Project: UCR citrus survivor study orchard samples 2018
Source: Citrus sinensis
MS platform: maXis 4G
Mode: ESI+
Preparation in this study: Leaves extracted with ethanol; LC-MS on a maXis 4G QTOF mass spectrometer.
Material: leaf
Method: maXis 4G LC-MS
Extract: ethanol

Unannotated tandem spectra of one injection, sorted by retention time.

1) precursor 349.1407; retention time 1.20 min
190.0858,100; 349.1445,95; 347.1294,28; 188.0732,18;
144.0825,11; 347.0795,10; 147.0451,9; 245.0846,9;
301.1258,9; 85.0259,8; 241.1018,8; 217.0816,7;
185.0739,6; 333.0671,6

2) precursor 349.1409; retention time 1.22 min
190.0862,100; 349.1428,82; 347.1329,23; 191.0914,9;
301.1224,8; 160.0744,8; 117.0566,8; 177.0511,7;
147.0410,7; 175.0940,7; 188.0709,7; 157.1009,6;
344.9538,6; 151.0386,6

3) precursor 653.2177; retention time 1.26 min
188.0704,100; 205.0975,97; 146.0592,21; 206.1002,14;
189.0724,12; 144.0803,9; 337.0519,8; 147.0438,4;
118.0658,4; 159.0933,3; 132.0820,3; 327.1563,3;
259.0946,2; 338.0557,2

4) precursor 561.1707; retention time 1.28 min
205.0974,100; 188.0704,100; 146.0598,34; 206.0994,12;
189.0742,11; 118.0654,7; 144.0799,7; 159.0920,6;
170.0602,5; 234.1125,4; 143.0718,3; 177.0535,3;
142.0641,2; 193.0493,2

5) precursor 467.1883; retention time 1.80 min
467.1894,100; 289.0540,46; 465.2290,22; 176.0702,14;
380.1367,10; 218.0829,8; 151.0398,8; 145.0490,5;
245.0636,4; 135.1171,4; 288.1208,4; 127.0344,4;
290.1577,4; 181.0894,4

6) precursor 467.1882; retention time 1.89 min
467.1888,100; 289.0537,35; 218.0810,14; 290.0573,5;
380.1344,5; 245.0623,5; 381.1365,4; 344.1111,4;
200.0718,4; 306.1224,3; 133.0502,3; 176.0687,3;
229.0887,3; 307.1292,3

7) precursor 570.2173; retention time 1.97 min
570.2195,100; 276.1247,98; 204.0641,38; 258.1131,37;
567.2424,35; 481.2040,23; 259.1187,22; 277.1282,20;
568.2358,15; 219.0681,13; 345.2379,12; 134.0602,12;
85.0293,8; 327.1550,8

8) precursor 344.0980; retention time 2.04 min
134.0600,100; 180.0659,73; 135.0440,23; 181.0701,9;
344.0994,8; 109.0650,7; 243.1732,5; 116.0510,4;
81.0316,4; 163.0630,2; 136.0641,2; 324.2160,2;
125.0563,2; 342.2419,2

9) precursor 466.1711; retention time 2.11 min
466.1708,100; 218.0814,59; 380.1346,49; 200.0704,25;
344.1144,20; 362.1232,15; 219.0845,12; 381.1368,9;
306.1232,7; 260.0946,7; 289.0546,4; 320.1151,4;
173.0831,4; 345.1134,4

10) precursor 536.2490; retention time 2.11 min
536.2480,100; 223.0979,58; 121.0281,33; 152.1060,23;
281.0797,22; 121.0638,22; 259.0974,17; 224.0992,13;
367.1373,11; 300.0850,9; 213.0758,9; 534.1984,8;
372.1452,7; 207.0655,6

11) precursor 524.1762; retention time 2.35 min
524.1769,100; 276.1230,95; 204.0650,48; 258.1124,40;
203.0707,28; 277.1259,14; 226.0874,9; 259.1145,9;
205.0698,8; 221.0818,7; 228.0660,6; 127.0398,5;
160.0760,3; 218.0789,3

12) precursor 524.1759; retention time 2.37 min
524.1763,100; 276.1234,98; 204.0652,44; 258.1116,43;
277.1262,14; 203.0700,8; 226.0863,8; 127.0371,6;
259.1146,6; 205.0682,6; 228.0637,5; 85.0291,4;
265.0798,3; 177.0538,3

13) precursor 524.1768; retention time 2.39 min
276.1234,100; 524.1780,95; 204.0651,52; 258.1126,42;
277.1266,21; 205.0689,8; 228.0671,8; 259.1146,8;
226.0851,7; 289.0557,4; 127.0400,4; 207.0666,4;
161.1350,3; 176.0667,3

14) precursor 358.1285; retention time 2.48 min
286.0715,100; 358.1270,47; 284.0562,24; 287.0743,14;
270.0734,6; 269.0301,6; 312.1217,6; 285.0595,5;
271.0440,5; 282.0773,4; 340.1245,3; 283.0778,2;
288.0727,2; 294.1104,2

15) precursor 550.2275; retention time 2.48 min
224.1066,100; 242.1174,67; 203.0698,62; 423.1209,19;
105.0330,18; 245.0814,17; 225.1107,15; 243.1227,15;
308.0894,15; 242.0802,14; 207.0641,14; 477.1298,13;
175.0386,13; 179.0485,12

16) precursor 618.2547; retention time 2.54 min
234.1124,100; 618.2529,64; 190.0865,17; 250.1076,14;
235.1157,13; 258.0759,9; 175.0620,8; 232.0975,7;
218.0816,7; 189.0772,6; 216.1012,6; 344.1124,6;
207.0680,5; 616.2286,5

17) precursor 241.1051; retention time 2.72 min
241.1049,100; 189.0541,21; 175.0365,12; 131.0480,12;
128.0614,8; 115.0528,8; 203.0704,6; 187.0430,6;
190.0597,5; 201.0679,4; 159.0427,4; 173.0611,4;
214.0648,4; 144.0501,3

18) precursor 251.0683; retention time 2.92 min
251.0672,100; 160.0838,16; 221.9690,13; 173.0484,11;
194.0829,11; 208.0948,11; 158.9971,10; 190.0641,10;
197.0651,10; 93.0678,9; 161.1036,9; 219.0151,9;
127.0508,9; 149.1294,9

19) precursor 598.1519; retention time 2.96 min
273.0593,100; 580.1467,44; 451.0980,34; 207.0657,31;
256.1332,21; 274.0609,17; 581.1470,17; 595.2673,12;
258.0341,11; 134.0610,10; 306.0753,10; 259.0982,9;
177.0322,9; 302.1085,9

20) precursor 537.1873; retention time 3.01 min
537.1873,100; 200.0703,69; 218.0805,63; 176.0708,43;
344.1148,21; 215.1058,19; 362.1240,17; 281.0793,16;
259.0963,12; 173.0826,11; 201.0742,8; 219.0832,6;
174.0891,5; 363.1273,5

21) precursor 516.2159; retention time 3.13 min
254.1183,100; 352.1183,89; 337.0952,59; 105.0332,40;
259.0956,38; 353.1190,21; 472.2267,17; 338.0976,14;
514.1702,14; 260.0996,9; 473.2344,9; 255.1214,8;
203.1803,7; 516.2184,7

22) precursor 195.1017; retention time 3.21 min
154.0624,100; 195.1024,84; 163.0755,48; 139.0382,29;
135.0793,17; 155.0646,10; 103.0543,7; 180.0791,6;
107.0502,6; 167.0688,5; 115.0565,5; 135.0428,5;
164.0813,5; 145.0775,4

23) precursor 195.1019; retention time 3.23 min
154.0626,100; 195.1022,75; 163.0754,63; 139.0391,29;
135.0803,24; 103.0546,12; 164.0778,10; 107.0487,9;
155.0655,9; 140.0433,4; 131.0475,4; 120.0570,4;
170.0443,3; 107.0872,3

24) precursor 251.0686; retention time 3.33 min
251.0668,100; 166.0524,34; 190.0593,14; 202.0586,13;
109.1004,13; 217.1196,12; 105.0398,12; 135.0663,12;
220.1348,12; 153.0846,11; 159.0992,11; 248.8149,11;
194.0951,9; 205.0814,8

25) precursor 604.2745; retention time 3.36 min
604.2756,100; 218.0808,66; 200.0701,37; 349.1408,29;
344.1131,28; 380.1332,25; 362.1231,24; 345.2378,12;
173.0833,11; 207.0670,9; 201.0754,9; 219.0845,9;
345.1177,8; 381.1391,7

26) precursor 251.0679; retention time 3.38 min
105.0327,100; 166.0508,51; 251.0664,29; 195.0614,6;
242.0777,4; 153.0661,4; 179.1454,3; 116.0540,3;
171.1193,3; 136.0119,3; 182.0494,3; 101.0216,3;
167.0613,3; 235.1671,3

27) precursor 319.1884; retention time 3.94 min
319.1899,100; 303.0746,62; 288.0488,49; 261.1112,46;
302.1392,29; 259.0924,29; 243.1018,28; 281.0797,27;
229.0844,19; 260.0590,18; 203.0663,16; 307.1013,15;
285.0683,13; 259.1698,13

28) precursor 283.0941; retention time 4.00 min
283.0942,100; 196.1123,23; 197.1165,4; 181.0875,3;
180.0803,3; 266.1532,3; 226.1227,3; 253.0846,2;
210.1257,1; 238.1592,1; 168.0817,1; 182.0945,1;
248.1409,1; 224.1088,1

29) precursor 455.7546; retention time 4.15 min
86.0967,100; 339.1620,31; 340.1685,24; 224.1047,17;
454.1895,15; 242.1145,15; 229.0850,14; 406.2181,14;
312.2303,13; 219.0808,13; 410.2357,12; 232.0936,12;
406.7415,12; 169.1354,12

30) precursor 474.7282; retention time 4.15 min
474.7269,100; 465.7224,11; 459.7268,8; 472.2063,7;
466.2275,6; 428.1981,6; 229.0834,5; 460.7323,5;
205.0494,4; 473.2119,4; 466.7464,4; 411.2050,4;
443.2031,4; 115.0503,4
